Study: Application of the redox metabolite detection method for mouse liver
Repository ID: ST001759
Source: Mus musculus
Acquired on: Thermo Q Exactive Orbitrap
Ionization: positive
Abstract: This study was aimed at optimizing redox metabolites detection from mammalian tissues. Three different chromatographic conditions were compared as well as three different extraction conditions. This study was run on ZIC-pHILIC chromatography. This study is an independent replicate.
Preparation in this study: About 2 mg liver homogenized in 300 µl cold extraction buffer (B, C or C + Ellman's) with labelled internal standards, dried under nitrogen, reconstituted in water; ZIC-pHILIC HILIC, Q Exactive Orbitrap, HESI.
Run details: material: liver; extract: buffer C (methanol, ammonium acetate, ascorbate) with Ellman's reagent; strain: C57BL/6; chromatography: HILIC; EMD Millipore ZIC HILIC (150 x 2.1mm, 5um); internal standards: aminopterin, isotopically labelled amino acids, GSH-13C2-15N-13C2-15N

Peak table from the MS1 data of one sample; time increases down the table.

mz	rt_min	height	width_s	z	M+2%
185.184	19.40	2.8e4	121	-	-
758.722	19.40	2.8e4	45	-	-
463.834	19.40	2.5e4	14	-	-
225.196	19.40	2.5e4	17	-	-
570.808	19.40	2.3e4	12	-	-
398.885	19.43	6.3e4	42	-	-
235.921	19.43	5.0e4	42	-	-
173.117	19.43	2.5e4	24	-	-
342.886	19.43	2.2e4	12	-	-
484.895	19.45	8.2e4	53	-	-
202.069	19.45	6.5e4	86	-	-
139.050	19.45	5.4e4	27	-	-
261.121	19.45	4.2e4	23	-	-
886.765	19.45	3.9e4	30	-	-
203.053	19.45	3.2e4	41	-	-
162.113	19.45	2.2e4	36	-	-
234.077	19.48	2.3e5	44	-	-
316.188	19.48	1.3e5	51	-	-
487.841	19.48	5.7e4	39	-	-
557.247	19.48	5.4e4	41	-	-
550.838	19.48	4.1e4	32	-	-
215.125	19.48	3.6e4	35	-	-
312.907	19.48	3.6e4	53	-	-
676.769	19.48	2.3e4	24	-	-
256.059	19.48	2.2e4	30	-	-
418.871	19.50	5.3e4	47	-	-
128.949	19.50	5.2e4	23	-	-
273.167	19.50	4.8e4	45	-	-
655.766	19.50	3.8e4	12	-	-
539.847	19.50	3.5e4	39	-	-
692.749	19.50	3.3e4	47	-	-
679.769	19.50	2.7e4	24	-	-
698.792	19.53	1.0e5	36	-	-
665.820	19.53	5.0e4	17	-	-
526.883	19.53	4.4e4	36	-	-
548.865	19.53	3.8e4	36	-	-
444.851	19.53	3.3e4	48	-	-
276.914	19.53	3.3e4	39	-	-
917.765	19.53	3.1e4	27	-	-
811.803	19.53	3.0e4	18	-	-
656.777	19.53	2.2e4	14	-	-
252.928	19.55	1.4e5	47	-	-
625.787	19.55	7.2e4	29	-	-
603.820	19.55	5.4e4	35	-	-
524.836	19.55	4.7e4	33	-	-
780.802	19.55	4.4e4	24	-	-
875.774	19.55	4.2e4	32	-	-
774.743	19.55	3.9e4	27	-	-
837.727	19.55	3.4e4	26	-	-
795.737	19.55	3.2e4	30	-	-
317.192	19.55	2.8e4	47	-	-
689.772	19.55	2.4e4	26	-	-
108.044	19.55	2.4e4	72	-	-
806.730	19.55	2.3e4	8	-	-
237.170	19.55	2.2e4	38	-	-
314.902	19.58	2.2e5	42	-	-
636.793	19.58	1.8e5	38	-	-
199.130	19.58	1.1e5	39	-	-
354.895	19.58	1.0e5	41	-	-
804.758	19.58	9.9e4	33	-	-
484.844	19.58	6.1e4	44	-	-
594.802	19.58	5.9e4	35	-	-
623.828	19.58	4.2e4	35	-	-
751.773	19.58	4.1e4	30	-	-
380.900	19.58	4.1e4	41	-	-
954.683	19.58	3.5e4	33	-	-
236.922	19.58	3.2e4	45	-	-
864.783	19.58	3.1e4	24	-	-
488.838	19.58	2.8e4	9	-	-
526.830	19.58	2.7e4	27	-	-
798.712	19.58	2.4e4	44	-	-
508.827	19.58	2.3e4	12	-	-
592.828	19.60	1.4e5	38	-	-
420.867	19.60	1.2e5	39	-	-
541.820	19.60	9.5e4	33	-	-
826.739	19.60	8.9e4	32	-	-
833.784	19.60	5.4e4	20	-	-
466.842	19.60	5.0e4	36	-	-
870.702	19.60	4.9e4	33	-	-
447.849	19.60	3.8e4	38	-	-
835.756	19.60	3.3e4	33	-	-
773.754	19.60	3.1e4	18	-	-
796.726	19.60	2.5e4	36	-	-
128.960	19.60	2.2e4	15	-	-
129.957	19.63	9.4e4	47	-	-
157.083	19.63	6.2e4	36	-	-
584.799	19.63	6.0e4	39	-	-
645.810	19.63	5.6e4	30	-	-
604.794	19.63	5.4e4	27	-	-
700.765	19.63	3.6e4	15	-	-
435.855	19.63	3.2e4	32	-	-
685.828	19.63	2.6e4	32	-	-
477.846	19.63	2.5e4	26	-	-
156.150	19.63	2.4e4	6	-	-
208.938	19.65	2.4e5	45	-	-
720.775	19.65	1.1e5	36	-	-
707.811	19.65	6.4e4	33	-	-
128.949	19.65	5.6e4	27	-	-
729.793	19.65	5.3e4	27	-	-
498.831	19.65	4.9e4	32	-	-
